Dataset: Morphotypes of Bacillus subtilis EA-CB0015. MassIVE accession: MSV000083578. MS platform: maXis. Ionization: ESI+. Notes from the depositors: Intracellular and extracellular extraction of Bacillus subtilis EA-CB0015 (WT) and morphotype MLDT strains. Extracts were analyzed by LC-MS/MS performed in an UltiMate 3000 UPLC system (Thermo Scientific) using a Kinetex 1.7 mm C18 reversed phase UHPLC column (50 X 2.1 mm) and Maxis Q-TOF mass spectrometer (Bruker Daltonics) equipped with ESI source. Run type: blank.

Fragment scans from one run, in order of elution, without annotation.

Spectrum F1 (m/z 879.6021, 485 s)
{"peakList": [[311.294, 29], [312.296, 28], [313.302, 7], [877.588, 41], [879.602, 999]]}

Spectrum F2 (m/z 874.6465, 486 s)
{"peakList": [[133.087, 63], [177.113, 60], [309.280, 104], [311.293, 999], [312.296, 181]]}

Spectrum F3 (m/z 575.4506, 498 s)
{"peakList": [[337.309, 999], [338.312, 260], [572.420, 118], [573.419, 58]]}

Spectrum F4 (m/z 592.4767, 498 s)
{"peakList": [[309.283, 78], [311.295, 155], [337.309, 999], [338.313, 258]]}

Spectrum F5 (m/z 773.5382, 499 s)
{"peakList": [[195.003, 6], [311.291, 10], [337.303, 12], [338.314, 19], [339.325, 10], [340.327, 7], [771.497, 12], [773.538, 999]]}

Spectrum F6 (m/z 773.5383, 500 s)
{"peakList": [[95.086, 5], [311.296, 13], [337.304, 8], [338.314, 11], [339.326, 25], [340.329, 6], [711.508, 7], [771.511, 17], [773.538, 999]]}

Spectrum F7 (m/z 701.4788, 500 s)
{"peakList": [[277.209, 12], [309.276, 14], [311.293, 104], [312.296, 27], [419.222, 12], [563.364, 12], [699.462, 293], [701.478, 999]]}

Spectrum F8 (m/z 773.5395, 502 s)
{"peakList": [[195.002, 9], [221.135, 11], [309.279, 8], [311.295, 66], [337.310, 14], [338.311, 16], [339.314, 12], [393.297, 9], [771.530, 31], [773.538, 999]]}

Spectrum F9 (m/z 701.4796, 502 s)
{"peakList": [[151.113, 15], [311.294, 125], [312.291, 35], [355.285, 15], [393.294, 13], [419.217, 17], [698.456, 28], [698.516, 12], [699.466, 299], [701.481, 999]]}

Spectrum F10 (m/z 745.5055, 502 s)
{"peakList": [[133.086, 14], [195.002, 29], [309.279, 18], [311.294, 100], [312.297, 42], [393.301, 15], [685.494, 26], [742.487, 21], [743.495, 313], [745.506, 999]]}

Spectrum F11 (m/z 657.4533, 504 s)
{"peakList": [[157.129, 15], [233.178, 20], [311.296, 175], [312.299, 120], [375.206, 20], [393.299, 16], [505.323, 24], [654.424, 20], [655.443, 323], [657.456, 999]]}

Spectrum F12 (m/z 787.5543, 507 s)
{"peakList": [[309.277, 76], [310.279, 16], [311.290, 36], [312.298, 18], [352.324, 14], [393.296, 31], [611.413, 14], [785.492, 33], [785.536, 24], [787.554, 999]]}

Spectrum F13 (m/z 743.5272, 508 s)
{"peakList": [[195.001, 12], [309.277, 69], [310.284, 29], [311.294, 66], [312.304, 11], [352.331, 12], [353.335, 10], [393.294, 15], [741.484, 43], [743.527, 999]]}

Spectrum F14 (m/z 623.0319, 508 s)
{"peakList": [[393.969, 220], [413.977, 152], [415.973, 132], [455.988, 170], [475.994, 221], [477.988, 402], [540.006, 999], [541.006, 126], [558.016, 295], [623.032, 925]]}

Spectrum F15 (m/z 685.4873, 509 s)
{"peakList": [[133.086, 16], [151.112, 15], [277.214, 33], [311.289, 13], [335.220, 23], [337.273, 13], [349.182, 16], [391.240, 30], [683.478, 38], [685.486, 999]]}

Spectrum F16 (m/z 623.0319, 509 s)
{"peakList": [[393.970, 267], [413.975, 174], [415.972, 144], [455.986, 210], [475.993, 268], [477.989, 442], [540.006, 999], [541.011, 152], [558.014, 340], [623.032, 892]]}

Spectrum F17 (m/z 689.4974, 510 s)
{"peakList": [[133.087, 30], [177.115, 22], [321.240, 21], [335.220, 112], [336.218, 21], [391.245, 77], [685.484, 42], [686.492, 218], [687.490, 98], [689.503, 999]]}

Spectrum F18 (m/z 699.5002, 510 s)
{"peakList": [[133.088, 25], [175.132, 16], [177.111, 24], [309.278, 185], [310.280, 94], [311.295, 132], [312.294, 26], [393.295, 37], [697.454, 82], [699.498, 999]]}

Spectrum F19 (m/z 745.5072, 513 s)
{"peakList": [[117.090, 39], [175.130, 35], [195.005, 98], [311.290, 44], [312.297, 29], [389.248, 39], [447.290, 50], [505.336, 52], [743.496, 393], [745.508, 999]]}

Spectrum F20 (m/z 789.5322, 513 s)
{"peakList": [[133.084, 37], [227.202, 69], [309.279, 88], [310.280, 30], [311.294, 37], [312.297, 50], [785.502, 32], [786.514, 61], [787.525, 285], [789.532, 999]]}

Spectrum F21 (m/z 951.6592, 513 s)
{"peakList": [[339.325, 46], [340.331, 30], [341.334, 7], [948.635, 5], [949.662, 7], [951.660, 999]]}

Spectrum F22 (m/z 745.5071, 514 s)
{"peakList": [[117.092, 37], [233.175, 39], [309.280, 36], [311.292, 30], [389.252, 30], [447.292, 40], [742.478, 30], [743.420, 37], [743.492, 289], [745.509, 999]]}

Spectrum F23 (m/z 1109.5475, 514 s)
{"peakList": [[551.400, 43], [907.652, 87], [951.660, 999], [952.666, 511], [953.671, 113]]}

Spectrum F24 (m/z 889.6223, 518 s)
{"peakList": [[339.325, 8], [365.341, 19], [366.345, 21], [367.346, 7], [731.532, 5], [889.623, 999]]}

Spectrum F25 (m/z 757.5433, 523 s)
{"peakList": [[133.088, 6], [339.326, 24], [340.330, 17], [365.342, 14], [366.344, 16], [755.543, 6], [757.544, 999]]}

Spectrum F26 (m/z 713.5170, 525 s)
{"peakList": [[339.323, 20], [340.331, 13], [366.343, 8], [713.517, 999]]}

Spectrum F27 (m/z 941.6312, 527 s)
{"peakList": [[125.000, 7], [353.343, 11], [507.276, 11], [525.288, 9], [587.230, 6], [773.447, 24], [775.563, 12], [939.533, 8], [939.595, 36], [941.630, 999]]}

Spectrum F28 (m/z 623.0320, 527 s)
{"peakList": [[331.952, 112], [393.969, 232], [413.975, 145], [415.970, 167], [455.986, 198], [475.994, 287], [477.989, 401], [540.005, 996], [558.015, 364], [623.032, 999]]}

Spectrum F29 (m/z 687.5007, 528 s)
{"peakList": [[340.328, 13], [365.348, 15], [375.195, 12], [685.486, 235], [687.503, 999]]}

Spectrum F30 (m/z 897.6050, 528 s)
{"peakList": [[353.338, 6], [463.248, 8], [481.265, 16], [543.225, 10], [729.418, 22], [730.420, 5], [897.603, 999]]}

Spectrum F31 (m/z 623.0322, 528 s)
{"peakList": [[331.955, 132], [393.970, 166], [413.976, 143], [415.971, 147], [455.989, 184], [475.993, 181], [477.990, 348], [540.006, 952], [558.017, 319], [623.032, 999]]}

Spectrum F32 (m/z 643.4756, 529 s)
{"peakList": [[177.111, 12], [331.177, 18], [365.344, 14], [377.217, 11], [389.254, 18], [447.285, 16], [506.342, 13], [641.360, 11], [641.463, 214], [643.476, 999]]}

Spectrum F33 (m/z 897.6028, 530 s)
{"peakList": [[307.263, 27], [309.288, 43], [353.329, 33], [415.184, 27], [463.253, 28], [622.431, 29], [893.638, 28], [894.600, 38], [895.616, 71], [897.605, 999]]}

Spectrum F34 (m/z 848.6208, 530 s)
{"peakList": [[125.000, 510], [133.089, 656], [169.027, 999], [177.112, 598], [199.169, 291], [213.052, 432], [495.226, 338], [663.402, 468], [845.593, 697], [846.598, 479]]}

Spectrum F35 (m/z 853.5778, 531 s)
{"peakList": [[309.276, 32], [310.285, 24], [339.327, 33], [353.339, 75], [379.356, 84], [437.246, 24], [685.382, 35], [850.583, 32], [851.578, 35], [853.578, 999]]}

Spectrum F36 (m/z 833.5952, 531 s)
{"peakList": [[125.002, 24], [169.028, 47], [353.343, 33], [354.348, 40], [355.346, 28], [379.359, 48], [441.296, 18], [619.386, 22], [831.546, 39], [833.594, 999]]}

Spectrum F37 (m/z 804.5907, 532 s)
{"peakList": [[125.002, 195], [133.087, 245], [169.030, 235], [413.266, 999], [414.267, 325], [431.279, 388], [505.337, 212], [619.377, 205], [801.565, 626], [802.573, 449]]}

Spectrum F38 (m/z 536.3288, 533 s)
{"peakList": [[253.042, 862], [254.044, 133], [271.052, 79], [282.280, 196], [309.104, 999], [310.107, 204], [327.117, 72], [365.166, 963], [366.170, 221], [421.232, 75]]}

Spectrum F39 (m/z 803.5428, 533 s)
{"peakList": [[195.003, 320], [233.174, 141], [313.200, 128], [389.251, 320], [447.290, 345], [561.358, 142], [563.377, 191], [621.422, 208], [622.420, 139], [801.575, 999]]}

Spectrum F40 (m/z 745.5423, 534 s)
{"peakList": [[133.087, 8], [177.111, 7], [311.292, 7], [353.340, 8], [354.348, 13], [355.345, 8], [379.352, 13], [742.474, 8], [743.492, 51], [745.542, 999]]}

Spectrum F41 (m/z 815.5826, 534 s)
{"peakList": [[117.093, 12], [186.127, 9], [339.328, 21], [379.359, 26], [380.360, 15], [447.289, 9], [505.341, 10], [563.374, 10], [621.416, 10], [815.585, 999]]}

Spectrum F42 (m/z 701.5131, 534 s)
{"peakList": [[354.342, 13], [355.343, 6], [393.214, 7], [698.458, 6], [699.467, 37], [701.516, 999]]}

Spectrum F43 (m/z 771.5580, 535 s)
{"peakList": [[309.278, 8], [337.312, 8], [339.325, 19], [340.325, 5], [379.356, 14], [380.361, 13], [768.556, 5], [769.537, 6], [771.560, 999]]}

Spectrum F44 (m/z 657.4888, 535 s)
{"peakList": [[133.098, 6], [331.168, 7], [354.344, 6], [654.422, 5], [655.442, 39], [657.490, 999]]}

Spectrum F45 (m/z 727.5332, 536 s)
{"peakList": [[309.279, 7], [337.315, 8], [339.325, 35], [340.329, 6], [353.338, 6], [354.341, 6], [381.361, 8], [689.489, 5], [725.482, 8], [727.532, 999]]}

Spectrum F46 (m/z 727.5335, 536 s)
{"peakList": [[309.271, 7], [311.290, 7], [337.311, 17], [339.324, 56], [340.326, 20], [380.358, 8], [685.434, 9], [689.498, 11], [725.507, 10], [727.533, 999]]}

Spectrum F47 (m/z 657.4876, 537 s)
{"peakList": [[115.074, 107], [117.095, 92], [123.041, 100], [124.092, 74], [283.260, 114], [311.295, 87], [312.301, 81], [379.360, 159], [654.432, 120], [655.444, 999]]}

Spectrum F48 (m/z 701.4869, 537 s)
{"peakList": [[119.086, 72], [120.091, 24], [309.276, 24], [311.294, 30], [389.257, 18], [393.203, 19], [447.296, 41], [698.449, 22], [699.464, 282], [701.486, 999]]}

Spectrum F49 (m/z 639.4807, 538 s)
{"peakList": [[195.098, 14], [309.287, 13], [311.291, 21], [337.315, 14], [339.327, 58], [340.332, 14], [513.409, 15], [525.317, 19], [579.416, 22], [639.480, 999]]}

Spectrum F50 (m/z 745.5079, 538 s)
{"peakList": [[157.120, 26], [195.003, 86], [195.117, 20], [255.158, 21], [310.284, 20], [579.424, 41], [580.427, 30], [742.499, 20], [743.489, 187], [745.509, 999]]}

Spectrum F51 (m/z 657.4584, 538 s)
{"peakList": [[119.085, 26], [147.084, 21], [309.275, 22], [312.300, 32], [433.277, 27], [549.343, 22], [654.436, 32], [655.442, 260], [655.491, 77], [657.457, 999]]}

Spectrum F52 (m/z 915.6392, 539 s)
{"peakList": [[163.122, 35], [171.138, 79], [285.203, 64], [307.258, 55], [309.275, 112], [310.283, 40], [579.418, 40], [745.505, 54], [746.507, 33], [915.641, 999]]}

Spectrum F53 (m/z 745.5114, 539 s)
{"peakList": [[195.004, 80], [299.059, 29], [310.287, 24], [389.249, 29], [579.427, 51], [741.473, 27], [742.492, 32], [743.402, 24], [743.497, 206], [745.508, 999]]}

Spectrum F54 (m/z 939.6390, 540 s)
{"peakList": [[117.092, 72], [284.806, 37], [286.211, 41], [307.262, 77], [308.272, 76], [309.284, 78], [352.245, 56], [772.595, 37], [936.673, 66], [939.645, 999]]}

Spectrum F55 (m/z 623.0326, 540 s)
{"peakList": [[331.953, 130], [393.970, 273], [413.976, 185], [415.973, 175], [455.988, 209], [475.993, 245], [477.988, 433], [540.008, 999], [558.015, 359], [623.032, 775]]}

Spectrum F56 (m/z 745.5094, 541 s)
{"peakList": [[167.057, 98], [195.005, 53], [225.048, 51], [239.098, 49], [299.061, 128], [300.062, 41], [359.030, 68], [742.487, 40], [743.488, 194], [745.507, 999]]}

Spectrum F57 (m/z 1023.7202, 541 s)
{"peakList": [[219.098, 47], [277.219, 52], [307.258, 108], [367.356, 84], [368.358, 81], [1019.667, 69], [1019.735, 59], [1020.699, 51], [1021.712, 422], [1023.713, 999]]}

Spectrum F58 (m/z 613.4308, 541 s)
{"peakList": [[95.087, 31], [195.118, 28], [231.212, 30], [251.207, 31], [305.155, 28], [324.135, 33], [389.220, 42], [523.303, 30], [611.420, 202], [613.430, 999]]}

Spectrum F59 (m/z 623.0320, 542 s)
{"peakList": [[393.971, 258], [413.978, 156], [415.971, 153], [455.987, 208], [475.992, 215], [477.991, 375], [540.006, 999], [541.007, 136], [558.018, 389], [623.032, 895]]}

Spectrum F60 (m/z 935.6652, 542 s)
{"peakList": [[177.113, 6], [307.266, 9], [367.356, 43], [368.359, 38], [369.361, 10], [933.665, 63], [935.666, 999]]}

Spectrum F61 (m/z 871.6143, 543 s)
{"peakList": [[133.088, 45], [309.279, 112], [367.356, 999], [368.359, 309], [369.364, 61], [869.554, 50], [871.615, 103]]}

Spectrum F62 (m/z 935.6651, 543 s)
{"peakList": [[133.086, 17], [175.133, 7], [307.264, 11], [367.355, 55], [368.359, 55], [369.365, 16], [393.374, 54], [931.652, 8], [933.664, 118], [935.664, 999]]}

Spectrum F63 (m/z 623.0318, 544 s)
{"peakList": [[393.968, 221], [413.977, 155], [415.974, 130], [455.987, 179], [475.992, 186], [477.989, 340], [540.005, 918], [541.005, 107], [558.016, 333], [623.031, 999]]}

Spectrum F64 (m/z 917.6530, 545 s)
{"peakList": [[367.356, 33], [368.364, 14], [393.370, 31], [394.375, 34], [395.378, 7], [847.613, 7], [914.697, 6], [917.654, 999]]}

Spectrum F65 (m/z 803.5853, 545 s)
{"peakList": [[367.357, 15], [368.359, 19], [369.363, 5], [803.586, 999]]}

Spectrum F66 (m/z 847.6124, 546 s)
{"peakList": [[133.090, 6], [307.265, 6], [367.354, 30], [368.359, 34], [369.360, 9], [393.372, 75], [844.589, 11], [845.082, 12], [845.582, 35], [847.612, 999]]}

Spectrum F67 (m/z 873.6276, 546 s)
{"peakList": [[367.356, 29], [368.365, 9], [393.372, 22], [394.376, 28], [395.379, 8], [803.581, 6], [873.628, 999]]}

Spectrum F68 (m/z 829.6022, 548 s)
{"peakList": [[367.357, 21], [368.361, 7], [393.371, 16], [394.374, 25], [395.378, 6], [829.602, 999]]}

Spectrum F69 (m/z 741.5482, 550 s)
{"peakList": [[299.061, 7], [307.264, 6], [309.280, 18], [310.285, 6], [367.355, 24], [368.358, 13], [393.374, 6], [394.374, 12], [395.380, 8], [741.548, 999]]}

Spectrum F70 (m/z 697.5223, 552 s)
{"peakList": [[309.278, 68], [310.283, 15], [311.294, 19], [355.290, 16], [367.354, 40], [368.356, 31], [447.288, 14], [694.559, 17], [695.522, 15], [697.522, 999]]}

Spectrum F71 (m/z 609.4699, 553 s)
{"peakList": [[221.112, 23], [243.123, 24], [308.290, 30], [309.284, 61], [323.133, 24], [367.365, 26], [439.219, 67], [491.325, 36], [607.416, 77], [609.469, 999]]}

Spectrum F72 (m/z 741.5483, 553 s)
{"peakList": [[117.094, 26], [133.086, 22], [233.177, 27], [309.279, 97], [311.290, 33], [367.350, 41], [368.364, 31], [511.257, 29], [623.387, 29], [741.549, 999]]}

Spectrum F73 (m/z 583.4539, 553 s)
{"peakList": [[123.043, 31], [175.015, 219], [223.095, 22], [240.118, 21], [281.289, 21], [282.287, 24], [301.152, 73], [558.004, 29], [581.451, 22], [583.452, 999]]}

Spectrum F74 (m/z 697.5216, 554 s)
{"peakList": [[263.239, 17], [277.218, 16], [309.279, 108], [310.284, 18], [311.292, 29], [353.336, 16], [367.362, 33], [368.361, 32], [695.528, 16], [697.520, 999]]}

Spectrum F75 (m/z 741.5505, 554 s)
{"peakList": [[133.087, 47], [299.065, 62], [309.277, 277], [310.256, 35], [310.286, 51], [367.353, 77], [368.365, 60], [606.372, 34], [739.520, 53], [741.546, 999]]}

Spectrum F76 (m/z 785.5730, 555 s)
{"peakList": [[233.170, 51], [309.275, 239], [313.200, 43], [367.356, 111], [368.351, 76], [389.258, 52], [505.325, 46], [619.451, 177], [620.450, 65], [785.572, 999]]}

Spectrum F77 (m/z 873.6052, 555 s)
{"peakList": [[233.176, 221], [389.253, 208], [447.295, 333], [563.376, 202], [573.431, 212], [621.416, 179], [679.451, 309], [737.506, 167], [871.623, 246], [873.616, 999]]}

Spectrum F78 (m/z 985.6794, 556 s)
{"peakList": [[199.133, 18], [285.203, 48], [295.230, 21], [307.265, 56], [309.278, 132], [310.285, 43], [631.485, 26], [819.560, 19], [981.712, 27], [985.682, 999]]}

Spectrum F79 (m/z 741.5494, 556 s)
{"peakList": [[117.093, 52], [195.005, 56], [233.169, 52], [299.065, 69], [309.277, 397], [367.358, 87], [368.358, 94], [447.296, 59], [737.498, 57], [741.550, 999]]}

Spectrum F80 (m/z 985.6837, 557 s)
{"peakList": [[305.247, 51], [307.259, 77], [309.281, 104], [310.279, 60], [355.285, 45], [381.374, 154], [563.374, 45], [981.692, 84], [982.713, 71], [985.685, 999]]}

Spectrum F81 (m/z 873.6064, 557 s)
{"peakList": [[175.128, 88], [233.175, 148], [389.252, 117], [449.363, 100], [563.379, 151], [621.419, 166], [679.470, 105], [871.517, 79], [871.617, 999], [873.616, 500]]}

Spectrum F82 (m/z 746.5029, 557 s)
{"peakList": [[157.124, 96], [195.003, 178], [389.250, 79], [563.381, 78], [621.417, 85], [742.555, 145], [743.494, 492], [743.548, 244], [744.486, 132], [746.511, 999]]}

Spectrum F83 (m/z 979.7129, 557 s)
{"peakList": [[277.211, 128], [285.206, 219], [295.225, 93], [309.277, 300], [310.284, 90], [975.710, 130], [976.664, 193], [977.653, 102], [977.742, 138], [979.706, 999]]}

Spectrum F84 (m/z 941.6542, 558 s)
{"peakList": [[173.080, 18], [285.206, 36], [286.207, 22], [307.262, 35], [309.280, 133], [310.281, 42], [381.371, 54], [743.483, 15], [937.694, 31], [941.655, 999]]}

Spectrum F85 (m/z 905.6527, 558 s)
{"peakList": [[175.134, 30], [305.248, 27], [309.275, 23], [381.371, 44], [382.371, 21], [383.378, 34], [407.367, 20], [819.542, 27], [820.564, 41], [905.655, 999]]}

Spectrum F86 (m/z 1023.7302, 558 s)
{"peakList": [[219.098, 52], [259.176, 61], [305.248, 214], [309.277, 327], [310.283, 101], [861.593, 59], [1019.691, 140], [1020.677, 96], [1021.721, 195], [1023.734, 999]]}

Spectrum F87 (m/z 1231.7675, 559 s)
{"peakList": [[203.105, 167], [219.178, 141], [259.170, 999], [260.171, 422], [427.252, 150], [703.416, 239], [1198.771, 727], [1199.765, 501], [1200.778, 135], [1231.775, 338]]}

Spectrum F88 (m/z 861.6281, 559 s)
{"peakList": [[133.085, 9], [381.376, 45], [382.371, 46], [389.251, 9], [407.394, 9], [447.297, 18], [622.423, 9], [733.508, 9], [775.520, 11], [861.626, 999]]}

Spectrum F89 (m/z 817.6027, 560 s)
{"peakList": [[133.102, 6], [177.111, 9], [289.085, 5], [299.062, 6], [381.375, 27], [382.374, 38], [817.602, 999]]}

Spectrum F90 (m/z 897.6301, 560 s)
{"peakList": [[285.203, 18], [286.206, 15], [307.264, 36], [308.267, 14], [309.279, 59], [310.281, 31], [381.373, 36], [573.437, 10], [893.678, 16], [897.630, 999]]}

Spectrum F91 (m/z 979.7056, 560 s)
{"peakList": [[199.171, 57], [277.217, 36], [305.250, 92], [309.283, 117], [310.284, 69], [817.600, 50], [975.673, 36], [975.713, 37], [977.706, 221], [979.709, 999]]}

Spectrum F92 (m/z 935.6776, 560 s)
{"peakList": [[199.171, 302], [308.273, 78], [309.277, 855], [310.283, 83], [505.329, 83], [573.424, 74], [931.658, 207], [932.653, 264], [933.666, 463], [935.684, 999]]}

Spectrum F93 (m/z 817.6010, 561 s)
{"peakList": [[117.093, 6], [381.368, 16], [382.373, 27], [383.382, 7], [407.384, 12], [815.573, 8], [817.601, 999]]}

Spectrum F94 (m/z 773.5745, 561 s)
{"peakList": [[381.373, 18], [382.374, 23], [383.379, 11], [773.575, 999]]}

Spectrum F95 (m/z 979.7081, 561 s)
{"peakList": [[277.216, 64], [305.248, 636], [306.249, 77], [309.280, 270], [310.280, 91], [975.643, 103], [975.703, 62], [976.687, 100], [977.703, 300], [979.709, 999]]}

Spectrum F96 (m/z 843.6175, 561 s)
{"peakList": [[285.204, 34], [307.259, 34], [309.273, 35], [320.229, 24], [367.356, 38], [368.361, 19], [381.371, 69], [407.388, 41], [841.130, 24], [843.619, 999]]}

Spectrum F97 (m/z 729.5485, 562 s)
{"peakList": [[139.016, 6], [339.326, 6], [381.370, 7], [382.379, 11], [729.549, 999]]}

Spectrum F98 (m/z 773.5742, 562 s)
{"peakList": [[139.015, 12], [179.044, 10], [237.083, 14], [295.138, 9], [381.369, 28], [382.378, 31], [383.381, 18], [407.383, 15], [771.535, 19], [773.575, 999]]}

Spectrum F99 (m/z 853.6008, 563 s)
{"peakList": [[134.082, 21], [287.196, 24], [305.242, 21], [309.279, 92], [355.073, 35], [373.102, 19], [381.366, 39], [850.703, 27], [851.591, 25], [853.602, 999]]}

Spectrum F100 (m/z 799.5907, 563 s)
{"peakList": [[195.006, 75], [290.188, 25], [367.323, 28], [367.352, 88], [369.364, 24], [381.374, 60], [408.392, 68], [409.400, 27], [633.476, 53], [799.590, 999]]}

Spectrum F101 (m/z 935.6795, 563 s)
{"peakList": [[199.173, 47], [291.197, 70], [305.248, 300], [306.253, 132], [309.276, 145], [310.287, 68], [931.684, 47], [932.651, 87], [933.660, 350], [935.682, 999]]}

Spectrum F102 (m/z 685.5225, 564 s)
{"peakList": [[331.173, 6], [685.522, 999]]}

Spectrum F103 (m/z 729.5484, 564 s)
{"peakList": [[135.126, 12], [139.016, 14], [179.048, 25], [195.007, 20], [197.057, 17], [295.125, 16], [339.323, 26], [382.391, 15], [727.504, 20], [729.549, 999]]}

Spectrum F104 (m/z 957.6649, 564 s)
{"peakList": [[117.092, 26], [277.215, 44], [295.227, 23], [305.247, 99], [306.251, 113], [307.255, 41], [313.276, 40], [789.522, 26], [955.703, 29], [957.667, 999]]}

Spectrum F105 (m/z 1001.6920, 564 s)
{"peakList": [[157.126, 55], [161.138, 46], [295.213, 43], [305.248, 153], [306.254, 91], [833.561, 60], [997.719, 53], [998.722, 45], [999.733, 153], [1001.694, 999]]}

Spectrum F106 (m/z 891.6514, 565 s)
{"peakList": [[175.134, 158], [299.059, 139], [305.246, 353], [309.278, 215], [355.065, 236], [389.255, 140], [505.342, 159], [888.639, 145], [889.639, 415], [891.651, 999]]}

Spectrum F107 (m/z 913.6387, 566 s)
{"peakList": [[305.248, 87], [306.254, 50], [307.258, 24], [309.275, 22], [745.492, 18], [746.496, 20], [855.213, 22], [856.209, 25], [911.683, 46], [913.637, 999]]}

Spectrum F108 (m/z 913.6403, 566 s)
{"peakList": [[305.247, 99], [306.252, 66], [309.278, 25], [573.420, 38], [745.509, 29], [855.215, 21], [856.213, 18], [857.204, 20], [911.678, 71], [913.636, 999]]}

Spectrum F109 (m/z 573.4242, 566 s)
{"peakList": [[120.964, 42], [157.085, 296], [219.039, 51], [237.049, 197], [289.156, 105], [405.236, 530], [406.243, 95], [457.345, 123], [571.418, 47], [573.427, 999]]}

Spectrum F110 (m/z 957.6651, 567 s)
{"peakList": [[167.102, 22], [295.231, 30], [305.245, 77], [306.252, 95], [313.272, 34], [574.434, 27], [790.537, 27], [954.722, 23], [955.690, 55], [957.664, 999]]}

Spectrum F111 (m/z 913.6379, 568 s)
{"peakList": [[117.092, 13], [175.134, 14], [305.246, 42], [306.248, 43], [307.258, 22], [309.279, 20], [365.192, 12], [573.427, 13], [911.671, 27], [913.639, 999]]}

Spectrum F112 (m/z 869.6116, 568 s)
{"peakList": [[305.247, 34], [306.256, 29], [309.281, 27], [310.286, 11], [321.247, 15], [701.493, 13], [866.643, 12], [867.570, 12], [867.646, 31], [869.614, 999]]}

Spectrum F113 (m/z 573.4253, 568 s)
{"peakList": [[157.085, 150], [237.052, 322], [289.152, 219], [314.987, 49], [405.240, 388], [406.240, 130], [457.332, 113], [458.338, 53], [570.415, 64], [573.421, 999]]}

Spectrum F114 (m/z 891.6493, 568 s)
{"peakList": [[117.093, 178], [175.131, 259], [305.245, 215], [355.065, 169], [389.248, 257], [563.383, 168], [621.427, 156], [679.461, 162], [889.622, 291], [891.656, 999]]}

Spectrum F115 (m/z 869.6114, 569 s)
{"peakList": [[225.117, 15], [263.109, 14], [305.253, 23], [307.261, 23], [309.275, 25], [573.425, 13], [701.499, 17], [702.482, 13], [867.664, 12], [869.612, 999]]}

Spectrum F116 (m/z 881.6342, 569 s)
{"peakList": [[117.091, 35], [175.135, 43], [227.201, 77], [228.205, 37], [233.176, 35], [307.255, 87], [308.276, 55], [437.233, 39], [879.650, 47], [881.632, 999]]}

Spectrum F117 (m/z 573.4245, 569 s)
{"peakList": [[158.089, 150], [237.052, 245], [289.151, 192], [405.237, 503], [406.242, 125], [457.342, 229], [458.345, 156], [570.416, 119], [571.411, 175], [573.423, 999]]}

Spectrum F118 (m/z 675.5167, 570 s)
{"peakList": [[309.275, 49], [311.247, 23], [335.219, 324], [336.226, 65], [341.308, 27], [391.246, 57], [672.519, 28], [673.432, 26], [673.530, 34], [675.516, 999]]}
